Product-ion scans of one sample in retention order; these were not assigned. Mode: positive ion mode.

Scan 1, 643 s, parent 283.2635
116.990 = 14,
161.102 = 18,
182.194 = 15,
185.096 = 17,
198.913 = 16,
225.132 = 13,
268.154 = 24,
283.264 = 100

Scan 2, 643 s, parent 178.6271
93.073 = 62,
97.990 = 93,
100.007 = 78,
123.831 = 45,
137.132 = 80,
153.981 = 100,
159.852 = 88,
169.974 = 54,
172.947 = 70

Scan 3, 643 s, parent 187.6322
97.991 = 81,
116.951 = 52,
119.017 = 44,
128.950 = 38,
129.024 = 44,
134.096 = 100,
135.112 = 55,
135.944 = 40,
141.964 = 46,
145.937 = 44,
147.929 = 41,
149.120 = 81,
150.123 = 29,
164.942 = 50,
166.112 = 53,
166.949 = 45,
170.119 = 51,
178.107 = 71,
179.171 = 67

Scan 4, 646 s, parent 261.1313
110.975 = 10,
123.117 = 7,
129.054 = 3,
136.076 = 5,
137.135 = 4,
148.846 = 7,
197.951 = 4,
203.137 = 9,
221.921 = 10,
223.097 = 8,
232.128 = 6,
259.286 = 5,
261.132 = 100

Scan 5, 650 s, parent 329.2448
109.100 = 9,
121.012 = 8,
166.959 = 9,
189.169 = 12,
196.021 = 7,
205.906 = 4,
224.964 = 9,
227.191 = 6,
234.935 = 6,
268.294 = 7,
283.747 = 7,
285.261 = 8,
286.129 = 8,
286.314 = 17,
287.231 = 10,
287.307 = 9,
288.314 = 5,
296.119 = 12,
302.128 = 8,
313.116 = 11,
313.303 = 10,
326.131 = 8,
326.375 = 5,
326.713 = 5,
327.227 = 64,
327.321 = 6,
329.245 = 100

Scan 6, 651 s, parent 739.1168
116.052 = 28,
171.829 = 8,
172.014 = 7,
172.115 = 100,
173.120 = 15,
174.056 = 6,
174.110 = 5,
177.134 = 9,
238.186 = 7,
342.965 = 5,
393.854 = 6,
401.021 = 39,
402.025 = 16,
403.019 = 36,
404.017 = 5,
418.800 = 6,
419.032 = 17,
421.039 = 6,
439.912 = 8,
452.850 = 6,
462.994 = 5,
506.113 = 5,
575.419 = 7,
578.186 = 7,
609.838 = 5,
677.768 = 6,
705.967 = 6,
739.117 = 61

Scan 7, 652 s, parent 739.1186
116.054 = 45,
117.056 = 8,
118.045 = 12,
124.996 = 12,
172.116 = 100,
173.117 = 31,
184.074 = 11,
290.875 = 9,
302.907 = 10,
399.280 = 8,
401.023 = 48,
402.026 = 25,
403.020 = 37,
403.071 = 9,
404.029 = 10,
417.189 = 9,
419.030 = 30,
420.880 = 9,
441.307 = 9,
467.295 = 11,
534.892 = 9,
568.864 = 8,
571.287 = 8,
599.254 = 10,
637.832 = 8,
663.051 = 11,
736.834 = 12,
739.120 = 91

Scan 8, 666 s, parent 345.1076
124.123 = 2,
130.971 = 2,
156.138 = 28,
157.143 = 2,
161.127 = 1,
163.079 = 1,
172.113 = 1,
177.171 = 2,
206.924 = 1,
211.061 = 2,
211.889 = 2,
215.914 = 2,
230.016 = 2,
249.849 = 1,
251.238 = 2,
252.249 = 2,
254.158 = 1,
256.110 = 2,
263.869 = 1,
282.013 = 1,
290.936 = 1,
297.150 = 1,
325.274 = 1,
326.296 = 2,
327.278 = 1,
341.330 = 1,
343.227 = 2,
345.107 = 100

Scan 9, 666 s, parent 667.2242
156.138 = 12,
157.141 = 1,
345.107 = 100,
346.109 = 13,
347.103 = 7

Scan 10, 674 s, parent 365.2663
143.004 = 7,
162.008 = 11,
189.043 = 13,
197.022 = 7,
205.127 = 15,
226.954 = 12,
243.132 = 9,
251.043 = 8,
267.171 = 9,
285.170 = 7,
285.214 = 6,
289.197 = 9,
292.983 = 6,
303.135 = 9,
307.259 = 9,
309.223 = 14,
317.005 = 13,
317.243 = 13,
324.182 = 7,
325.150 = 7,
326.164 = 13,
331.001 = 14,
337.188 = 8,
342.162 = 10,
345.102 = 15,
345.287 = 8,
362.269 = 8,
365.265 = 100

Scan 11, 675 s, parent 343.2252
90.979 = 9,
91.057 = 10,
95.086 = 20,
106.998 = 9,
109.100 = 8,
121.100 = 21,
136.123 = 9,
137.135 = 10,
142.975 = 8,
149.133 = 9,
153.125 = 12,
162.939 = 10,
164.079 = 10,
177.160 = 9,
200.132 = 12,
233.227 = 36,
251.238 = 67,
252.240 = 17,
255.996 = 10,
269.251 = 11,
274.075 = 11,
299.119 = 8,
304.258 = 8,
325.274 = 19,
326.274 = 23,
341.233 = 10,
341.266 = 18,
343.222 = 100

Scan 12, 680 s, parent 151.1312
94.065 = 2,
95.077 = 1,
103.904 = 1,
106.066 = 2,
107.070 = 2,
110.015 = 1,
117.058 = 1,
119.072 = 2,
120.081 = 9,
122.099 = 3,
130.967 = 1,
132.086 = 1,
134.097 = 32,
135.104 = 100,
136.107 = 18,
137.109 = 1,
138.088 = 1,
148.193 = 1,
151.131 = 18

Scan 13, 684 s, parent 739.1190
116.052 = 18,
119.052 = 3,
172.115 = 100,
173.116 = 15,
174.108 = 8,
357.162 = 5,
399.192 = 3,
399.904 = 5,
401.025 = 43,
401.215 = 3,
402.027 = 11,
403.020 = 31,
405.021 = 3,
410.347 = 4,
419.036 = 8,
421.029 = 5,
422.033 = 5,
424.034 = 4,
431.765 = 4,
439.286 = 4,
525.927 = 3,
535.090 = 4,
540.930 = 4,
652.903 = 3,
735.598 = 4,
736.397 = 4,
737.504 = 4,
739.116 = 48

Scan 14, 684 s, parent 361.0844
109.109 = 3,
113.014 = 3,
116.052 = 21,
123.117 = 2,
127.162 = 2,
158.975 = 3,
172.115 = 100,
173.118 = 12,
174.107 = 6,
175.111 = 2,
175.986 = 3,
216.101 = 2,
227.971 = 2,
236.022 = 2,
248.031 = 3,
253.908 = 3,
267.864 = 2,
294.047 = 2,
296.204 = 2,
309.944 = 3,
310.838 = 3,
311.959 = 4,
320.195 = 2,
321.183 = 2,
323.222 = 3,
332.861 = 3,
335.181 = 2,
361.080 = 15

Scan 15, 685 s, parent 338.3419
116.053 = 28,
117.056 = 4,
118.049 = 2,
127.009 = 1,
170.158 = 1,
171.894 = 1,
171.933 = 1,
172.116 = 100,
173.118 = 15,
174.113 = 3,
174.874 = 1,
184.077 = 1,
212.199 = 1,
227.062 = 1,
258.277 = 1,
277.151 = 2,
281.889 = 1,
322.321 = 1,
336.274 = 1,
338.347 = 2

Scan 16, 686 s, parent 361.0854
116.053 = 25,
117.055 = 3,
117.857 = 1,
118.048 = 2,
159.070 = 2,
163.155 = 1,
171.928 = 2,
172.116 = 100,
172.811 = 1,
172.866 = 1,
173.119 = 11,
174.114 = 6,
175.118 = 1,
192.142 = 2,
240.939 = 1,
246.035 = 1,
246.926 = 2,
250.895 = 1,
288.933 = 2,
291.996 = 2,
296.972 = 1,
318.126 = 1,
321.190 = 1,
323.190 = 1,
341.003 = 2,
345.291 = 1,
361.080 = 13

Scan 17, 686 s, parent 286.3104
107.085 = 11,
109.102 = 9,
135.117 = 10,
151.110 = 9,
161.135 = 7,
163.109 = 8,
195.191 = 8,
197.131 = 10,
200.172 = 8,
201.955 = 8,
206.932 = 12,
214.160 = 11,
220.929 = 11,
222.906 = 6,
226.052 = 9,
229.196 = 9,
231.168 = 10,
241.954 = 7,
241.975 = 7,
245.187 = 9,
246.977 = 10,
252.938 = 10,
266.257 = 7,
268.301 = 6,
269.221 = 5,
278.860 = 11,
284.297 = 9,
286.309 = 100

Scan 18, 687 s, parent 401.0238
116.052 = 26,
126.982 = 12,
135.004 = 12,
172.114 = 100,
173.117 = 11,
174.111 = 11,
201.108 = 11,
217.157 = 12,
288.690 = 12,
290.922 = 13,
306.851 = 13,
307.968 = 13,
309.293 = 10,
332.356 = 12,
332.948 = 10,
334.926 = 10,
336.980 = 10,
341.661 = 11,
349.992 = 10,
356.997 = 13,
359.008 = 14,
360.008 = 11,
360.246 = 11,
361.079 = 42,
362.090 = 16,
363.076 = 13,
369.013 = 12,
378.001 = 15

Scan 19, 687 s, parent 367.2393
116.051 = 1,
118.049 = 2,
133.105 = 2,
156.142 = 2,
172.116 = 7,
185.085 = 2,
199.176 = 2,
201.924 = 1,
215.166 = 2,
234.968 = 2,
265.790 = 1,
275.150 = 2,
282.180 = 2,
299.960 = 2,
304.100 = 2,
319.946 = 2,
325.222 = 2,
326.212 = 2,
327.229 = 2,
335.225 = 2,
336.268 = 2,
341.912 = 2,
346.190 = 2,
351.155 = 3,
353.119 = 2,
365.131 = 3,
365.268 = 3,
367.239 = 100

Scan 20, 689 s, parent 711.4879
116.055 = 13,
156.134 = 10,
172.118 = 23,
174.106 = 12,
216.971 = 9,
226.957 = 9,
227.077 = 9,
365.146 = 11,
367.239 = 100,
367.330 = 12,
368.240 = 56,
369.238 = 16,
370.229 = 17,
374.249 = 10,
374.294 = 16,
377.054 = 18,
377.317 = 10,
378.327 = 11,
413.267 = 9,
430.211 = 13,
455.687 = 15,
572.987 = 12,
598.606 = 10,
644.015 = 11,
647.781 = 11,
654.953 = 10,
657.135 = 12,
711.484 = 17

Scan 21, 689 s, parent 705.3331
123.119 = 4,
136.920 = 4,
156.136 = 4,
169.067 = 5,
172.116 = 9,
173.122 = 9,
174.109 = 6,
175.957 = 4,
184.074 = 4,
282.280 = 4,
361.084 = 4,
365.070 = 6,
365.136 = 7,
366.821 = 4,
367.065 = 4,
367.237 = 100,
368.243 = 28,
369.241 = 11,
370.233 = 4,
374.881 = 5,
384.202 = 4,
405.271 = 5,
484.215 = 4,
563.539 = 11,
644.011 = 9,
656.946 = 4,
681.322 = 4,
703.251 = 4

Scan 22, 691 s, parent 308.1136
107.966 = 11,
109.040 = 14,
124.019 = 9,
135.015 = 12,
136.018 = 18,
151.051 = 12,
157.096 = 8,
166.984 = 24,
167.993 = 88,
168.997 = 12,
169.996 = 25,
174.900 = 14,
177.972 = 12,
186.042 = 11,
197.047 = 9,
206.006 = 9,
243.920 = 9,
258.866 = 10,
271.246 = 14,
272.240 = 13,
284.116 = 16,
286.199 = 10,
287.069 = 14,
289.177 = 12,
289.251 = 9,
306.163 = 20,
306.241 = 9,
308.115 = 100

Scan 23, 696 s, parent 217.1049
97.988 = 7,
123.006 = 9,
128.950 = 11,
158.043 = 9,
158.935 = 6,
163.007 = 12,
186.923 = 4,
214.912 = 10,
215.216 = 9,
217.105 = 100

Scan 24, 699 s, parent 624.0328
125.990 = 1,
186.962 = 1,
245.937 = 2,
267.935 = 2,
287.944 = 2,
289.940 = 2,
290.009 = 2,
290.933 = 1,
291.940 = 2,
309.954 = 2,
329.959 = 2,
331.951 = 3,
333.951 = 2,
351.962 = 2,
393.967 = 5,
411.973 = 2,
413.978 = 3,
415.971 = 2,
455.988 = 4,
457.985 = 2,
475.992 = 3,
477.990 = 6,
478.981 = 2,
540.004 = 11,
558.015 = 4,
559.012 = 2,
622.029 = 100,
624.026 = 5

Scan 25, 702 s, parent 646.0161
135.006 = 15,
250.904 = 12,
259.905 = 10,
294.241 = 11,
318.932 = 15,
325.215 = 12,
336.918 = 14,
337.272 = 16,
363.297 = 9,
366.124 = 9,
367.954 = 13,
372.869 = 13,
383.215 = 11,
408.853 = 10,
456.168 = 9,
475.335 = 9,
475.804 = 11,
477.320 = 10,
481.753 = 10,
497.855 = 8,
509.194 = 9,
558.756 = 13,
599.083 = 11,
626.931 = 9,
642.454 = 12,
643.519 = 11,
644.008 = 100,
646.007 = 16

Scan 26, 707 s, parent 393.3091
124.961 = 4,
128.142 = 4,
184.063 = 5,
191.960 = 5,
213.985 = 4,
217.068 = 4,
225.941 = 4,
226.218 = 6,
227.221 = 11,
228.913 = 4,
239.142 = 3,
257.229 = 4,
264.963 = 4,
282.272 = 5,
283.284 = 4,
304.259 = 5,
308.226 = 4,
310.137 = 4,
328.720 = 5,
338.996 = 5,
341.220 = 5,
343.772 = 5,
354.126 = 4,
372.684 = 5,
378.140 = 5,
390.288 = 5,
391.252 = 4,
393.307 = 100

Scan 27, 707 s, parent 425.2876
150.128 = 14,
167.013 = 9,
175.147 = 15,
184.071 = 11,
184.961 = 15,
198.963 = 12,
199.145 = 9,
234.834 = 9,
252.932 = 10,
287.042 = 8,
293.890 = 10,
301.129 = 14,
313.158 = 7,
335.207 = 8,
349.222 = 10,
358.231 = 8,
359.906 = 9,
370.379 = 6,
384.245 = 14,
387.243 = 8,
400.207 = 9,
401.179 = 11,
408.370 = 7,
409.380 = 8,
411.166 = 11,
422.375 = 8,
423.361 = 11,
425.281 = 100

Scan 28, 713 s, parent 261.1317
115.961 = 7,
118.006 = 3,
162.893 = 6,
168.118 = 9,
197.078 = 9,
204.135 = 10,
245.115 = 8,
259.126 = 11,
259.238 = 8,
259.286 = 8,
261.130 = 100

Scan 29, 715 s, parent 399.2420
98.978 = 7,
121.098 = 6,
164.102 = 5,
179.062 = 7,
210.922 = 7,
225.110 = 6,
267.128 = 6,
269.149 = 5,
305.211 = 8,
321.211 = 7,
334.220 = 6,
334.771 = 7,
335.239 = 6,
337.205 = 13,
337.270 = 9,
338.278 = 10,
339.220 = 9,
339.406 = 6,
354.238 = 5,
357.232 = 17,
363.239 = 6,
369.900 = 6,
381.227 = 16,
382.133 = 5,
382.234 = 6,
389.250 = 6,
397.367 = 5,
399.239 = 100

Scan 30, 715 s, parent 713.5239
136.995 = 1,
190.125 = 1,
262.929 = 1,
321.208 = 3,
323.215 = 2,
337.270 = 3,
339.218 = 9,
351.223 = 2,
357.229 = 6,
358.227 = 1,
369.230 = 2,
381.231 = 24,
382.233 = 6,
383.232 = 2,
387.239 = 2,
395.230 = 2,
397.224 = 3,
399.150 = 1,
399.242 = 100,
400.243 = 21,
401.245 = 8,
402.247 = 2,
413.263 = 2,
417.251 = 34,
418.255 = 9,
419.268 = 2,
440.278 = 1,
667.508 = 2

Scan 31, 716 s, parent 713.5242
124.994 = 9,
209.033 = 10,
210.059 = 8,
243.203 = 8,
337.281 = 9,
339.223 = 13,
369.222 = 8,
376.799 = 8,
381.231 = 19,
383.239 = 8,
384.274 = 21,
385.269 = 12,
386.323 = 8,
399.240 = 100,
400.248 = 32,
400.310 = 8,
401.248 = 12,
402.296 = 9,
403.250 = 8,
403.290 = 10,
414.303 = 13,
417.253 = 32,
418.256 = 13,
523.921 = 8,
533.405 = 11,
665.568 = 13,
711.511 = 9,
711.547 = 12

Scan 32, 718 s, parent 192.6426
109.992 = 77,
112.990 = 80,
150.123 = 40,
164.130 = 100,
184.137 = 77

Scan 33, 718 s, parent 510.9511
151.154 = 3,
310.309 = 11,
311.301 = 7,
328.322 = 8,
329.327 = 6,
335.254 = 3,
336.257 = 7,
337.254 = 3,
347.294 = 34,
347.394 = 4,
347.796 = 9,
348.295 = 8,
349.295 = 3,
354.270 = 7,
356.298 = 14,
356.802 = 4,
357.835 = 4,
359.247 = 3,
366.266 = 21,
367.272 = 4,
368.268 = 4,
368.319 = 3,
369.211 = 8,
372.279 = 3,
384.278 = 17,
385.275 = 4,
508.585 = 5,
510.952 = 100

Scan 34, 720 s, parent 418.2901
98.094 = 5,
153.127 = 7,
184.068 = 7,
189.160 = 5,
209.099 = 4,
214.038 = 4,
229.159 = 6,
244.091 = 7,
252.185 = 5,
269.194 = 8,
280.901 = 6,
323.186 = 5,
336.256 = 6,
338.274 = 5,
349.244 = 7,
350.300 = 100,
351.054 = 7,
351.304 = 20,
352.307 = 7,
366.268 = 6,
370.211 = 9,
376.864 = 7,
383.238 = 7,
383.328 = 5,
392.330 = 4,
416.160 = 6,
416.249 = 6,
416.310 = 4

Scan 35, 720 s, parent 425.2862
151.007 = 8,
156.032 = 9,
192.885 = 7,
220.923 = 4,
288.929 = 8,
340.235 = 6,
350.298 = 21,
354.260 = 6,
361.232 = 7,
365.191 = 7,
367.286 = 6,
384.186 = 5,
386.252 = 10,
393.257 = 6,
401.194 = 6,
404.250 = 4,
418.832 = 5,
421.377 = 6,
422.322 = 13,
423.237 = 6,
423.273 = 8,
423.350 = 11,
423.386 = 5,
425.285 = 100

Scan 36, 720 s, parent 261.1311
121.095 = 11,
149.016 = 11,
155.973 = 10,
184.885 = 4,
189.166 = 9,
218.142 = 11,
229.177 = 9,
247.138 = 9,
249.151 = 10,
258.133 = 11,
259.282 = 7,
261.130 = 100

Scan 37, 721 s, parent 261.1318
107.970 = 9,
109.106 = 11,
149.001 = 9,
200.857 = 7,
203.140 = 11,
222.178 = 17,
259.100 = 9,
259.157 = 6,
261.130 = 100

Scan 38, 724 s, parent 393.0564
107.007 = 14,
116.050 = 23,
117.057 = 12,
172.115 = 100,
172.181 = 11,
173.116 = 20,
174.110 = 10,
184.077 = 13,
184.168 = 11,
188.969 = 12,
202.790 = 15,
204.086 = 50,
232.880 = 10,
236.962 = 10,
247.929 = 14,
248.975 = 10,
267.167 = 12,
307.192 = 20,
308.880 = 12,
309.944 = 13,
345.254 = 15,
345.912 = 12,
350.299 = 50,
351.304 = 13,
353.261 = 11,
377.297 = 10,
391.245 = 12,
393.056 = 81

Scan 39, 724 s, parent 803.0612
116.052 = 33,
172.115 = 60,
173.119 = 14,
174.111 = 6,
184.074 = 8,
185.074 = 3,
226.948 = 3,
236.046 = 3,
270.997 = 3,
286.030 = 4,
432.995 = 100,
433.998 = 10,
434.993 = 39,
435.099 = 4,
435.991 = 5,
436.991 = 5,
443.132 = 3,
471.103 = 28,
472.110 = 9,
473.102 = 14,
473.309 = 4,
474.101 = 4,
475.104 = 3,
477.345 = 3,
479.392 = 4,
621.218 = 3,
757.204 = 3,
803.068 = 5

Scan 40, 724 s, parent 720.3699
116.054 = 18,
135.001 = 4,
166.058 = 3,
172.115 = 35,
173.116 = 8,
184.073 = 6,
188.967 = 7,
188.993 = 3,
204.086 = 10,
287.959 = 3,
296.300 = 4,
350.263 = 5,
350.302 = 45,
351.305 = 13,
352.308 = 3,
392.331 = 4,
393.055 = 100,
393.266 = 4,
394.058 = 12,
395.049 = 16,
396.052 = 11,
454.206 = 3,
552.512 = 3,
553.270 = 4,
577.551 = 7,
673.443 = 4,
717.674 = 3,
718.603 = 3

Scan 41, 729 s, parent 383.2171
116.053 = 20,
118.049 = 1,
121.098 = 1,
156.136 = 3,
172.115 = 100,
173.119 = 10,
174.110 = 8,
260.164 = 1,
266.949 = 1,
274.230 = 1,
315.017 = 1,
359.996 = 1,
361.024 = 1,
363.220 = 1,
381.262 = 3,
381.290 = 1,
383.216 = 81

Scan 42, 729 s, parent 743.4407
116.053 = 21,
149.132 = 4,
153.054 = 4,
163.025 = 4,
172.116 = 46,
173.078 = 4,
173.118 = 10,
174.108 = 7,
184.076 = 4,
215.181 = 4,
237.970 = 4,
350.301 = 6,
376.864 = 3,
381.223 = 3,
383.215 = 100,
384.003 = 4,
384.218 = 24,
385.210 = 21,
386.219 = 6,
388.461 = 3,
447.285 = 4,
463.208 = 3,
580.869 = 3,
587.541 = 3,
592.176 = 4,
670.049 = 4,
678.949 = 3,
740.625 = 3

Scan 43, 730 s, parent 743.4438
97.104 = 7,
112.072 = 9,
116.054 = 23,
123.077 = 9,
125.001 = 9,
141.118 = 8,
156.139 = 9,
172.116 = 56,
173.117 = 11,
184.070 = 17,
226.951 = 15,
235.136 = 7,
257.134 = 9,
262.916 = 9,
263.081 = 7,
264.189 = 7,
271.249 = 9,
310.316 = 9,
339.296 = 8,
383.216 = 100,
384.218 = 24,
385.214 = 24,
428.895 = 8,
452.900 = 7,
568.773 = 7,
603.592 = 8,
605.556 = 7,
741.639 = 8

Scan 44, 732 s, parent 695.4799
116.054 = 38,
117.056 = 11,
140.073 = 11,
157.098 = 11,
172.115 = 40,
172.155 = 10,
174.110 = 11,
183.116 = 9,
184.071 = 10,
244.988 = 11,
257.204 = 10,
270.973 = 10,
335.255 = 44,
336.256 = 18,
340.228 = 10,
368.290 = 9,
379.205 = 9,
381.223 = 10,
383.215 = 100,
384.219 = 19,
385.223 = 12,
385.271 = 9,
410.218 = 10,
420.234 = 12,
497.975 = 9,
558.295 = 9,
652.399 = 11,
692.460 = 9

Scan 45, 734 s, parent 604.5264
147.115 = 10,
151.112 = 10,
169.044 = 12,
184.077 = 15,
232.082 = 12,
244.950 = 10,
267.216 = 8,
277.254 = 9,
282.270 = 27,
283.274 = 7,
287.237 = 9,
289.133 = 10,
289.956 = 13,
299.973 = 9,
304.846 = 8,
322.911 = 8,
323.259 = 16,
324.272 = 9,
335.247 = 10,
393.175 = 9,
449.856 = 9,
521.150 = 9,
562.870 = 9,
579.294 = 11,
591.591 = 8,
601.482 = 16,
602.510 = 8,
604.522 = 100

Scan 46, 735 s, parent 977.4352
135.001 = 8,
184.071 = 8,
226.948 = 17,
269.146 = 8,
335.252 = 8,
336.256 = 20,
337.100 = 9,
337.267 = 7,
339.249 = 7,
340.247 = 7,
423.366 = 7,
550.259 = 8,
576.508 = 10,
645.231 = 7,
648.157 = 7,
655.886 = 7,
659.284 = 100,
659.771 = 7,
660.294 = 43,
661.281 = 25,
662.396 = 7,
677.323 = 14,
703.325 = 7,
771.306 = 9,
781.275 = 7,
816.253 = 9,
975.593 = 11,
977.435 = 9

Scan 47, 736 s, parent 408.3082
108.041 = 6,
109.013 = 6,
122.061 = 6,
136.072 = 6,
150.089 = 11,
164.103 = 18,
165.109 = 6,
178.119 = 12,
179.129 = 11,
180.091 = 6,
184.069 = 10,
192.133 = 6,
193.136 = 6,
206.150 = 15,
221.176 = 66,
235.185 = 11,
236.160 = 23,
249.174 = 7,
250.177 = 100,
251.178 = 17,
252.186 = 6,
264.196 = 10,
264.265 = 8,
265.096 = 6,
266.175 = 32,
267.173 = 12,
362.302 = 22,
406.291 = 29

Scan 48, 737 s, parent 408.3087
94.029 = 5,
129.054 = 5,
136.073 = 16,
137.084 = 4,
150.090 = 5,
164.103 = 10,
165.108 = 8,
178.120 = 10,
192.136 = 8,
206.112 = 6,
206.152 = 9,
220.166 = 16,
221.174 = 65,
222.181 = 17,
236.161 = 27,
237.168 = 6,
248.160 = 10,
249.172 = 8,
250.177 = 100,
251.182 = 14,
253.160 = 5,
266.171 = 36,
267.174 = 8,
283.288 = 4,
310.302 = 3,
311.323 = 3,
362.300 = 14,
406.292 = 25

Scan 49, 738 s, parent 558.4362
102.091 = 4,
119.083 = 5,
135.006 = 5,
148.931 = 5,
173.077 = 10,
175.158 = 5,
210.186 = 4,
213.084 = 5,
216.133 = 5,
238.100 = 4,
256.261 = 79,
257.264 = 12,
264.275 = 9,
265.258 = 5,
269.868 = 5,
282.267 = 4,
282.277 = 4,
324.300 = 5,
362.853 = 4,
452.414 = 4,
465.065 = 6,
493.336 = 4,
537.515 = 4,
539.510 = 4,
540.431 = 5,
544.439 = 4,
555.374 = 4,
558.436 = 100

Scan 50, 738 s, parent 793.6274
95.038 = 7,
122.057 = 7,
164.104 = 8,
178.120 = 14,
184.073 = 11,
192.145 = 8,
210.974 = 7,
220.166 = 11,
221.178 = 20,
236.164 = 17,
248.166 = 8,
250.177 = 72,
251.180 = 7,
264.144 = 7,
266.172 = 25,
266.212 = 7,
270.980 = 12,
290.169 = 9,
362.306 = 11,
363.306 = 11,
406.277 = 13,
407.322 = 26,
408.307 = 100,
409.320 = 21,
410.301 = 7,
459.233 = 7,
466.160 = 8,
706.908 = 7

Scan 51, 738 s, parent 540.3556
135.001 = 11,
210.122 = 9,
220.938 = 11,
238.966 = 11,
248.059 = 10,
252.891 = 8,
256.260 = 10,
264.267 = 10,
265.274 = 8,
266.170 = 9,
270.316 = 8,
283.291 = 10,
302.218 = 8,
311.291 = 11,
312.293 = 9,
336.927 = 11,
353.127 = 9,
397.401 = 8,
426.862 = 8,
432.828 = 11,
455.182 = 9,
492.527 = 8,
495.345 = 11,
499.255 = 9,
536.574 = 8,
538.408 = 9,
538.557 = 15,
540.353 = 100

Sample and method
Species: Veillonella oral taxon 158
Instrument: maXis
Preparation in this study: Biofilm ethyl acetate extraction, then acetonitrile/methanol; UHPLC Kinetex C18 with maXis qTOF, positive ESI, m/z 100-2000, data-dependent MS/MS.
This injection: material: biofilm extract
Project: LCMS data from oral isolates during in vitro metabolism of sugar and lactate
